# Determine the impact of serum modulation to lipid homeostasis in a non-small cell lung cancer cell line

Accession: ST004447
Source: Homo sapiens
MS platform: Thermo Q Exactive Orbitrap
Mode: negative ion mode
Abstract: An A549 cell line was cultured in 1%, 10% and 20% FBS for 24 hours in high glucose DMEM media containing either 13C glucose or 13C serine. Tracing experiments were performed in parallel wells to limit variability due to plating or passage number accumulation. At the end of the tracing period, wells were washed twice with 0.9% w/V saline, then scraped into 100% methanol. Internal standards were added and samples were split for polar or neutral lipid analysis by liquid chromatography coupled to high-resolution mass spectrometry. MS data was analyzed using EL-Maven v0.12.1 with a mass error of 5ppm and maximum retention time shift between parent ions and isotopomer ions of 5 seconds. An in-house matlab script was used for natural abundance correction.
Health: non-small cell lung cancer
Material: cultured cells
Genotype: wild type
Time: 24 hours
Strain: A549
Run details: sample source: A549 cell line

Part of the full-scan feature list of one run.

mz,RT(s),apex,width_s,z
787.178,1899,4.4e4,17,-
661.185,1899,5.2e4,127,-
506.126,1902,6.0e4,593,-
697.150,1902,5.5e4,20,-
526.107,1903,4.5e4,10,-
1051.237,1904,4.8e4,5,-
1174.236,1904,4.6e4,4,-
866.171,1904,4.5e4,12,-
719.130,1905,5.0e4,21,-
1105.214,1907,5.0e4,18,-
879.153,1907,5.0e4,12,-
783.143,1907,5.3e4,43,-
1071.194,1908,5.7e4,42,-
251.071,1910,4.5e4,11,-
1100.218,1911,4.7e4,18,-
1037.224,1911,4.5e4,10,-
824.174,1912,2.5e5,470,-
847.157,1912,6.1e4,555,-
1141.205,1913,1.6e5,508,-
1007.180,1913,5.9e4,32,-
469.105,1913,4.6e4,5,-
1145.245,1914,7.3e4,431,-
1036.204,1914,4.6e4,33,-
591.123,1915,4.7e4,8,-
1114.240,1916,5.3e4,21,-
744.208,1916,5.2e4,7,-
872.238,1916,4.6e4,10,-
731.169,1917,9.4e4,325,-
721.094,1917,7.6e4,232,-
1142.207,1917,5.6e4,33,-
439.416,1917,4.5e4,16,-
873.194,1917,4.4e4,4,-
787.177,1917,4.7e4,5,-
723.163,1918,4.5e4,15,-
1109.232,1920,1.2e5,359,1
975.183,1921,4.8e4,12,-
969.214,1921,4.6e4,11,-
709.167,1921,4.6e4,11,-
976.214,1923,4.8e4,65,-
922.199,1923,7.2e4,733,-
